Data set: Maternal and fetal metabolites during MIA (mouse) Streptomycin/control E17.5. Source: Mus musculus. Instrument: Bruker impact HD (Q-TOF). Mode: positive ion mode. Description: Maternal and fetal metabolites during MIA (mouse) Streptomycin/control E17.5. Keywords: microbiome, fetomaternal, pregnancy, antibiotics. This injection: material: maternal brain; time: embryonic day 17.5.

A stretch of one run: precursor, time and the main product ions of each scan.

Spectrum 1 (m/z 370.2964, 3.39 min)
Peak m/z	rel. int.
370.2987	100
85.0274	25
368.2581	11
137.1031	11
244.0406	10
330.0357	10
339.9775	10
345.2119	10
146.0952	10
144.1004	9
312.0956	9
87.0981	9
161.0540	9
310.1877	9
328.7491	9
268.2688	8
135.1185	8
311.2097	8
146.0269	8
252.9423	8
319.6624	8
183.1201	7

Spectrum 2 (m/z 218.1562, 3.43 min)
Peak m/z	rel. int.
120.0455	100
218.1531	93
144.0708	16
106.0684	12
176.1131	12
204.9437	10
192.0112	10
98.9736	9
134.1010	9
172.9640	9
134.0650	8
125.0947	8
152.0773	8
146.0950	7
200.1399	7
100.9912	6
120.0097	6
96.0982	6
151.0591	6
122.0009	5
158.1092	5
184.0182	5

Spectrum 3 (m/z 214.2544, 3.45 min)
Peak m/z	rel. int.
214.2552	100
149.9392	13
172.9738	12
162.0058	11
211.0147	11
115.0779	11
148.0073	11
169.9866	10
202.0146	9
195.9333	8
125.9853	7
208.9380	7
194.1106	6
156.0805	6
80.9465	5
159.8843	4

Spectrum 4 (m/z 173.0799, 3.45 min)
Peak m/z	rel. int.
173.0791	100
150.0123	30
163.0824	17
131.9306	14
169.9598	14
151.0109	13
149.9802	7
128.9877	6
167.9436	6

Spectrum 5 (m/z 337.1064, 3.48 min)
Peak m/z	rel. int.
337.1079	100
335.2233	23
258.9637	16
235.1389	15
184.0724	14
265.9598	12
135.0040	11
317.1402	11
139.0211	11
204.9999	11
171.1147	11
156.9809	10
306.0493	10
312.9640	10
280.2215	9
320.2894	9
107.0490	8
137.1355	8
210.9487	8
169.1038	8
184.9778	8
264.9274	8

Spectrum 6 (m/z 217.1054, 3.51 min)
Peak m/z	rel. int.
217.1043	100
177.0069	36
120.0466	30
78.0040	20
195.0126	18
121.0974	14
171.0409	14
123.0389	13
171.0101	11
193.0265	10
166.0654	10
165.0064	10
155.1450	9
119.0059	8
183.1416	8
205.9898	8
192.9684	7
193.0081	7
205.0990	7
158.9965	6

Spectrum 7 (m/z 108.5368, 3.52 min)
Peak m/z	rel. int.
87.0040	100
99.0179	69
96.0103	54
100.0259	35

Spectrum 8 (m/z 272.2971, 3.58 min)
Peak m/z	rel. int.
272.2981	100
151.1518	25
148.0359	13
206.0656	11
149.1361	8
247.0838	8
119.0172	8
170.0600	7
183.1757	7
236.0898	7
257.1873	7
137.0930	6
159.0573	6
185.0553	6
241.1363	6
248.9928	6
253.2224	6
106.9567	5
120.0292	5
149.0158	5
240.0952	5
126.0285	5

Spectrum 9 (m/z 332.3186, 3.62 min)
Peak m/z	rel. int.
332.3166	100
122.0814	20
149.0630	14
284.3018	9
330.3070	5
285.2828	4
118.0906	4
178.0072	4
122.0305	3
228.1934	3
253.0646	3
314.3048	3
81.0723	3
288.1923	3
161.0963	3
203.1894	3
289.9288	3
295.1183	3
141.1605	3
295.0818	3
167.0969	3
216.9242	3

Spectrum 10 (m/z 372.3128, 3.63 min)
Peak m/z	rel. int.
372.3142	100
85.0275	38
313.2408	8
211.2089	4
144.0989	3
314.2492	3
269.9021	2
304.0712	2
184.0776	2
86.0286	2
241.9698	2
254.2212	2
123.0697	2
167.0444	2
123.1192	2
288.2605	2
356.0938	2
251.2388	1
154.9449	1
229.2172	1
85.0992	1
273.9603	1

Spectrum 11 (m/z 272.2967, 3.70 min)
Peak m/z	rel. int.
272.2980	100
255.2888	5
254.2872	3
270.1859	3
217.9997	3
248.0107	3
240.1418	2
202.0273	2
242.1105	2
141.1292	2
235.2126	2
136.9332	2
210.9760	2
246.9949	2
88.0605	2
227.2455	2
239.0577	2
217.0804	2
119.0875	2
249.0434	1
253.1774	1
85.0987	1

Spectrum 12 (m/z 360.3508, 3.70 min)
Peak m/z	rel. int.
360.3493	100
298.3120	23
299.3116	6
327.1886	3
241.2331	2
353.1691	2
255.2928	2
256.9691	2
313.2673	2
338.9809	2
129.0519	2
335.1509	2
166.0054	2
159.1231	2
335.1703	2
78.9704	2
155.0883	2
202.9807	2
163.0751	2
300.3251	2
278.1726	2
339.1103	2

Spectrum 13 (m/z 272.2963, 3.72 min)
Peak m/z	rel. int.
272.2973	100
246.9887	6
254.2861	5
270.1823	3
199.1295	3
220.9384	2
240.9790	2
133.0909	2
191.1833	2
195.1385	2
270.1136	2
173.0984	2
190.9728	2
167.0732	2
116.0579	2
194.1061	2
241.1528	2
203.0875	1
221.0297	1
251.0479	1
84.9616	1
145.0155	1

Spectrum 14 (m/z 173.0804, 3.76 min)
Peak m/z	rel. int.
173.0808	100
150.0152	38
98.0521	8
150.9428	8
148.9408	7
147.0046	5

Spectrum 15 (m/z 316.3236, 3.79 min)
Peak m/z	rel. int.
316.3220	100
296.2980	60
314.3068	42
297.2991	19
298.3135	4
100.0795	3
149.0632	3
271.1284	3
257.1071	2
281.2400	2
172.9545	2
88.0743	2
106.0858	2
118.0892	1
297.2393	1
86.0601	1
104.0748	1
175.0217	1
97.0626	1
118.9214	1
314.2212	1
314.7680	1

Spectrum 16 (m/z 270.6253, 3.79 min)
Peak m/z	rel. int.
190.9622	100
136.9299	82
154.9436	68
241.1508	55
183.0323	39
139.0386	37
210.9734	37
228.9779	30
212.9683	26
207.0320	25
254.2840	23
255.1565	22
147.0764	21
227.1262	21
238.0248	20
84.0921	19
137.0439	18
187.9157	18
240.1438	18
245.1029	18
237.1059	17
172.9543	16

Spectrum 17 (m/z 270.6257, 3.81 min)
Peak m/z	rel. int.
154.9403	100
269.1124	83
190.9644	71
172.9512	65
107.0908	63
136.9340	63
133.0271	54
230.9796	51
210.9757	46
222.0113	45
262.1116	45
170.9367	42
192.9581	42
224.9824	40
152.9714	38
133.0654	37
163.0806	35
195.0486	35
123.1146	31
228.9624	31
246.9580	31
219.2090	29

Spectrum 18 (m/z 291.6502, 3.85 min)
Peak m/z	rel. int.
104.1103	100
184.0766	84
216.9777	78
180.9616	59
240.1032	55
258.0400	36
162.9484	35
167.0389	33
198.9751	31
86.0972	31
181.0259	30
118.9222	30
210.9724	28
112.9951	28
131.0025	27
190.9662	25
157.1115	23
228.9807	22
85.0979	21
271.1277	21
273.0108	21
254.9933	20

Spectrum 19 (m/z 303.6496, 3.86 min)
Peak m/z	rel. int.
184.0760	100
154.9441	64
136.9309	63
149.0157	61
256.2092	57
104.0664	56
198.2261	53
216.9773	50
104.1060	48
180.9588	48
151.0110	46
97.1053	42
246.9893	40
240.0970	36
162.9453	31
258.0440	31
180.9179	28
198.9733	27
287.1903	27
81.0683	27
112.9906	27
106.0540	26

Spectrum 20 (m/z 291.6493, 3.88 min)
Peak m/z	rel. int.
184.0734	100
86.1002	62
198.9687	58
200.1162	51
234.2140	39
210.9689	38
162.9555	37
181.1085	36
253.1160	36
273.0018	36
147.0533	32
104.1091	31
228.9776	31
191.1084	29
245.1197	28
151.1036	27
159.0228	27
167.0322	27
145.1009	26
154.9366	26
200.9442	26
258.0441	25

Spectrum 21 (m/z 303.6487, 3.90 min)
Peak m/z	rel. int.
104.1068	100
184.0743	84
120.0036	82
230.0263	80
256.2158	78
185.0761	75
172.9525	65
284.0655	65
109.1078	58
116.9864	58
257.2148	56
255.9964	55
256.2636	53
257.0590	51
266.8962	51
299.1711	51
112.9902	47
143.0011	47
291.9355	47
302.0887	47
275.2413	45
131.9233	44

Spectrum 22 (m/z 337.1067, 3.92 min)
Peak m/z	rel. int.
337.1086	100
319.2838	18
327.0548	17
89.0602	12
249.9849	11
172.9526	11
205.9896	10
317.2595	10
321.1134	10
335.1188	10
174.9593	10
251.1383	10
319.2187	10
335.2759	10
141.0514	9
142.0342	9
151.0972	9
235.0827	9
195.1069	9
224.9110	9
237.1449	9
259.0116	9

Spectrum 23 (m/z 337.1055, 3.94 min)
Peak m/z	rel. int.
337.1041	100
222.9617	16
292.1535	15
334.8478	13
335.2586	12
274.9823	11
335.1409	9
156.1024	9
300.1091	8
204.8994	8
235.1678	8
104.1095	8
141.0679	7
195.1196	7
296.8008	7
221.1254	7
335.2310	7
313.2044	5
297.9809	4

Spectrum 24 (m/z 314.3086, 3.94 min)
Peak m/z	rel. int.
296.3028	100
277.1562	99
240.1014	92
184.0739	71
166.0632	56
295.1960	53
149.0648	48
297.3043	43
247.1102	39
268.1510	39
296.2374	39
277.0377	38
148.1127	37
151.1557	37
83.0753	36
265.0511	36
135.0021	31
268.2343	30
240.0629	29
230.0916	28
235.0000	28
286.1406	28

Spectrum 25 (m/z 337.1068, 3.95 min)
Peak m/z	rel. int.
337.1098	100
118.9291	23
133.0844	19
292.9903	17
80.9501	15
114.0879	13
195.1223	11
258.9991	11
261.9072	11
319.2883	11
174.0401	10
246.1523	10
169.0815	10
335.2216	10
295.2000	9
323.9818	9
192.9549	9
308.1424	9
128.9862	8
264.0205	8
246.8986	8
284.1552	8

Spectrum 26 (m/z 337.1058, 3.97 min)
Peak m/z	rel. int.
337.1068	100
117.0583	16
243.0233	15
97.0289	15
312.9873	15
335.2156	13
248.0149	13
319.1709	13
319.2283	13
226.0378	12
258.9947	12
180.0094	11
147.0712	11
184.0708	11
297.9880	11
335.2759	11
301.0995	10
149.0203	10
295.1354	9
202.9523	9
209.1138	9
314.2053	9

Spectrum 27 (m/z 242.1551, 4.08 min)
Peak m/z	rel. int.
242.1553	100
184.0770	19
172.1091	14
156.0849	10
174.8021	10
186.1342	9
173.1137	8
214.1581	8
196.0903	6
225.1467	6
198.9952	5
120.0447	5
184.1098	5

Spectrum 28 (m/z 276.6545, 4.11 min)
Peak m/z	rel. int.
200.0829	100
268.1440	97
167.0419	92
189.1282	92
256.0048	87
104.0283	84
104.1111	81
261.2216	81
154.9382	78
205.1003	76
229.9884	76
216.9764	68
273.0110	68
116.0606	65
131.0076	65
219.0300	65
275.1120	65
163.0143	62
133.0689	57
166.2115	54
172.9561	54
184.0773	54

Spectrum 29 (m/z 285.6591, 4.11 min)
Peak m/z	rel. int.
277.1605	100
112.9930	91
228.9791	58
216.9814	56
149.0123	55
276.9717	55
136.9350	44
152.0510	42
184.0728	38
276.8843	38
158.0469	37
182.1032	37
85.1006	34
104.1054	33
270.1855	33
115.0607	31
209.9682	31
244.0005	31
268.2602	31
276.7177	31
276.7993	31
276.9182	31

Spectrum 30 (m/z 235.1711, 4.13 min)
Peak m/z	rel. int.
235.1704	100
179.1093	20
180.1134	3
206.9959	1
203.0092	1
179.0831	1
175.1450	1
219.1282	1
195.0122	1
111.0799	1
192.9786	1
182.9837	1
186.9375	1

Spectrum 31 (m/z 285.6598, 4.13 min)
Peak m/z	rel. int.
184.0704	100
270.1957	70
255.0066	59
158.0448	45
275.0852	45
136.0111	40
228.9833	35
238.9731	35
251.2061	35
268.1535	35
217.1010	34
277.1527	33
167.0527	32
244.2015	31
112.9909	30
243.9954	30
148.1118	28
173.0749	28
270.1639	27
192.9460	26
216.9799	26
260.9442	26

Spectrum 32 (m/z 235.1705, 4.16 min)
Peak m/z	rel. int.
235.1714	100
179.1077	13
180.1121	7
177.1265	2
194.0052	2
230.0093	2
211.9387	1
219.1404	1
177.0127	1
215.0602	1
164.0800	1
179.0202	1
187.9691	1
165.0099	1
116.9718	1
230.9613	1
163.0297	1
176.8405	1
123.0442	1

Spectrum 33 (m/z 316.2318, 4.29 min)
Peak m/z	rel. int.
316.2314	100
149.0632	61
270.2288	25
212.2379	24
149.1391	22
188.9271	14
91.0477	12
260.0276	12
224.9440	11
125.1317	11
281.0549	11
227.1590	10
299.3002	10
221.1913	10
314.3446	10
149.0081	9
270.9138	8
148.8522	7
279.8963	7
195.0175	7
253.2023	7
228.9818	6

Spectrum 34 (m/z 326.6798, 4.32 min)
Peak m/z	rel. int.
290.1664	100
310.3120	55
326.6811	48
184.0753	45
149.0152	23
167.0464	20
104.1089	17
240.0970	17
198.9703	14
112.9909	12
252.8587	11
257.8662	11
280.3022	10
266.0899	10
272.1517	10
116.9886	9
292.1585	9
212.0811	8
281.8613	8
271.1070	8
280.7393	8
211.2209	8

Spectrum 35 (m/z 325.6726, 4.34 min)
Peak m/z	rel. int.
310.3120	100
290.1653	83
210.9722	41
198.9713	39
184.0781	37
314.0732	37
158.0390	33
162.9464	33
301.1683	33
281.1550	29
154.9429	28
170.0520	27
180.9632	23
216.9771	22
166.0655	21
187.1127	21
272.1539	20
136.9186	20
189.1259	20
125.0027	19
137.1362	19
167.0197	19

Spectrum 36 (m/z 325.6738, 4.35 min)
Peak m/z	rel. int.
290.1659	100
184.0734	69
310.3044	49
118.9218	39
105.1106	32
226.0295	26
254.2771	26
281.1971	22
291.9676	21
104.1075	20
167.0426	20
295.1565	20
85.0301	18
154.9438	17
321.2099	16
183.9797	16
140.0676	15
292.2545	15
301.1669	15
224.1095	15
280.2982	15
131.0028	14

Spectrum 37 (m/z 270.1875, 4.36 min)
Peak m/z	rel. int.
270.1880	100
178.1270	42
193.1380	24
193.1501	24
268.3022	21
150.1083	16
219.1955	14
97.0285	13
247.0052	13
185.0647	12
184.0638	11
196.0692	11
241.1455	11
121.1009	11
152.0553	11
218.0454	11
239.0213	10
141.0256	10
207.2093	10
238.1889	9
214.1554	9
221.0254	9

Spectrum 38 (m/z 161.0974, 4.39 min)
Peak m/z	rel. int.
161.0976	100
145.0648	12
105.0706	10
132.0537	9
133.0988	9
115.0157	8
144.0635	8
100.9900	7
146.0676	5

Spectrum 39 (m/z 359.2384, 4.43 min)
Peak m/z	rel. int.
359.2402	100
256.2315	26
81.0688	15
164.1210	13
128.1504	13
188.9508	12
257.2157	12
302.1175	12
147.1063	11
198.2185	11
294.9539	11
140.1463	10
325.1154	10
127.0102	10
198.0075	9
157.0063	9
283.0079	9
343.9970	9
357.3580	9
165.9763	9
239.1797	9
235.0843	8

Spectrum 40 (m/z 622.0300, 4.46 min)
Peak m/z	rel. int.
622.0317	100
539.9985	6
285.9562	6
620.4374	6
245.9373	6
619.3759	5
247.9288	5
413.9822	5
89.0588	5
243.9333	5
477.9996	4
352.2604	4
288.9339	4
351.9574	4
415.9709	4
311.9460	4
133.0799	3
433.2475	3
467.7158	3
126.0511	3
180.0454	3
519.1353	3

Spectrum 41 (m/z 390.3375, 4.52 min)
Peak m/z	rel. int.
390.3374	100
213.0609	14
137.1038	12
313.7007	11
93.0640	11
203.1706	11
269.2301	11
105.0665	10
328.3025	10
335.0091	9
388.1202	9
383.0141	9
223.9301	9
233.0252	9
189.0977	8
265.1133	8
119.0753	8
307.2986	8
83.0477	8
197.0896	8
323.2074	8
330.9285	8

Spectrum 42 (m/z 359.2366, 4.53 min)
Peak m/z	rel. int.
359.2372	100
256.2105	60
342.2191	20
198.2216	18
152.0670	14
163.0753	14
191.0071	13
130.0490	12
226.8229	12
239.1820	12
83.0873	10
339.2616	10
317.0659	10
223.2274	8
258.2300	8
314.0981	8
81.0697	8
95.0842	8
144.0113	8
177.0297	8
316.9774	8
357.2438	8

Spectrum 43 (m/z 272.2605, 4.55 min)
Peak m/z	rel. int.
272.2609	100
256.2107	22
121.1035	18
90.0542	15
254.1936	13
97.0813	10
152.1205	10
172.9547	9
177.1647	9
256.1819	9
226.1611	9
104.1047	8
184.1139	8
261.9926	8
215.1659	7
231.0014	7
231.1243	6
244.2581	6
163.1458	5

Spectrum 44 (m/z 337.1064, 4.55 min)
Peak m/z	rel. int.
337.1077	100
97.0684	23
297.0271	16
182.1112	15
304.0484	13
200.0402	12
269.9445	11
271.9353	11
122.1284	10
230.9885	10
283.0012	10
190.1615	9
335.2213	8
255.1380	7
317.2087	7
317.8903	7
292.0058	6
149.0152	5

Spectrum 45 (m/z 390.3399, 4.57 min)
Peak m/z	rel. int.
390.3360	100
331.2659	13
119.0932	10
190.1694	9
326.9999	9
127.0752	8
173.1375	8
241.1948	8
131.0888	8
348.9608	7
107.0846	7
172.9768	7
378.1355	7
98.0299	7
206.9805	7
300.9084	7
301.9449	7
136.0696	6
327.0432	6
137.0974	6
175.1430	6
269.2368	6

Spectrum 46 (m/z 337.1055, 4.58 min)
Peak m/z	rel. int.
337.1065	100
294.2394	14
269.1550	12
183.9860	11
228.9859	11
119.0835	11
231.9786	11
335.2515	10
121.0989	10
128.0395	10
267.7031	10
312.9730	10
319.2908	10
248.0701	9
217.0114	9
240.1091	9
264.0188	8
305.9924	8
189.9658	8
183.0180	8
117.0672	7
147.1136	7

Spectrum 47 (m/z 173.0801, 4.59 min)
Peak m/z	rel. int.
173.0771	100
149.9433	22
150.0140	22
107.0190	13
90.9017	11
128.9787	9
149.9705	7
154.9562	7
131.9303	6
170.9571	6

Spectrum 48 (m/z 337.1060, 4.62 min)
Peak m/z	rel. int.
337.1057	100
267.0080	20
172.1162	15
304.1712	15
296.0984	14
191.0181	10
95.0780	10
308.3831	9
289.2253	9
131.0019	9
279.0710	8
291.2232	8
335.0926	8
179.0690	8
335.1233	7
335.2829	6
173.0958	5
150.9441	5
252.9084	5

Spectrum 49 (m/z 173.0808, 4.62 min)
Peak m/z	rel. int.
173.0770	100
150.0158	24
149.0117	22
171.1577	15
151.9743	13
170.0034	13
169.9468	12
149.9386	11
152.0591	10
132.0979	9

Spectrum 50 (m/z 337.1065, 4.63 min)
Peak m/z	rel. int.
337.1062	100
335.1333	36
335.2017	14
169.9815	13
296.0340	13
241.0188	11
206.9276	9
107.0835	9
276.1436	9
143.0841	8
335.2473	8
172.9381	8
294.2466	7
234.0753	7
253.9958	6
319.0707	5

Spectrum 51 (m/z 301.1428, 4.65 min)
Peak m/z	rel. int.
301.1447	100
282.2441	58
254.2556	23
246.9960	18
282.2184	16
178.0741	15
201.9961	15
281.1050	15
90.9483	15
97.0652	14
169.0037	14
131.0049	14
244.2601	14
284.1186	14
141.0898	13
245.0748	13
190.9527	12
257.1195	12
220.8794	11
263.9973	10
83.0832	9
204.0600	9

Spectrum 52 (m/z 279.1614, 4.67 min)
Peak m/z	rel. int.
149.0236	100
83.0841	12
184.9945	9
223.0958	7
262.2172	7
170.9145	6
207.0910	6
255.9745	6
276.1896	6
121.0318	6
151.0199	6
231.0742	6
184.0721	6
206.0897	6
256.0013	5
109.1033	5
169.9362	5
275.1502	5
207.9841	4
261.2231	4

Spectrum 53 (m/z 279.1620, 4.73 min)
Peak m/z	rel. int.
149.0259	100
192.9932	18
268.9840	15
167.0347	14
215.0873	14
136.9278	11
172.9499	10
228.0284	10
236.0406	10
218.9661	9
98.9848	9
233.0831	9
150.0240	6
190.9570	5

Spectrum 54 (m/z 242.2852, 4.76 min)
Peak m/z	rel. int.
242.2870	100
85.1011	10
181.0036	10
202.0233	10
172.1124	7
114.9586	6
203.0655	6
223.1351	6
113.1338	5
174.0470	5
201.1843	5

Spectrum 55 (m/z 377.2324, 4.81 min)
Peak m/z	rel. int.
377.2307	100
375.2549	17
127.0748	7
335.0619	7
259.0130	7
281.9754	7
338.9918	6
339.1591	6
311.9753	5
122.0712	5
342.1230	5
357.2241	5
127.0365	4
256.2332	4
331.2504	4
234.9781	4
272.9902	4
315.0376	4
294.9644	4
341.2078	4

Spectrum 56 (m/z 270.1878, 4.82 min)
Peak m/z	rel. int.
270.1865	100
242.1915	41
214.1603	22
243.1961	21
172.1136	18
244.2641	13
184.1099	12
200.1675	11
167.0708	9
177.1027	9
213.1458	8
159.0961	8
156.0827	7
162.9896	7
81.0580	6
144.0789	6
185.1191	6
184.0575	6
163.0216	5
213.9568	5
120.8796	5
200.1479	5

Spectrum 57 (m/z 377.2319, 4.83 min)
Peak m/z	rel. int.
377.2328	100
184.0734	8
201.8616	7
375.1970	7
354.6775	6
125.0019	6
209.9742	6
139.0852	5
316.9662	5
375.2374	5
333.1111	5
308.9910	4
363.3201	4
374.6685	4
375.3860	4
110.1480	4
119.0865	4
354.9296	4
127.0363	4
208.9806	4
226.9600	4
128.1491	4

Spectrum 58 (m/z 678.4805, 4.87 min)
Peak m/z	rel. int.
678.4872	100
133.0856	15
247.2080	10
291.2223	9
89.0610	7
177.1179	7
335.2475	6
121.0656	5
639.2787	5
458.1186	5
661.4387	5
135.0828	5
402.9622	5
248.2138	5
350.1669	4
347.1584	4
266.9660	4
292.2323	4
90.0660	4
529.3969	4
156.0779	4
109.8692	4

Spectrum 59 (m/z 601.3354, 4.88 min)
Peak m/z	rel. int.
341.3064	100
342.3113	22
583.3293	19
155.0119	10
565.3125	7
584.3367	7
335.0714	6
598.4087	3
98.9841	3
173.0240	2
343.3098	2
261.0394	2
567.3122	2
267.2672	2
95.0820	2
173.1607	2
556.5351	2
598.2911	2
396.8082	2
148.1263	1
285.2849	1
464.9775	1

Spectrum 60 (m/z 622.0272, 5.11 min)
Peak m/z	rel. int.
622.0275	100
540.0139	13
245.9393	7
247.9363	5
289.9525	5
476.0096	5
290.9300	5
311.9536	5
393.9344	5
558.0272	4
210.9186	4
620.3670	4
264.2699	4
619.3755	3
136.0641	3
284.0061	3
287.9416	3
393.9680	3
325.0811	3
244.9254	3
443.2599	3
246.9340	3
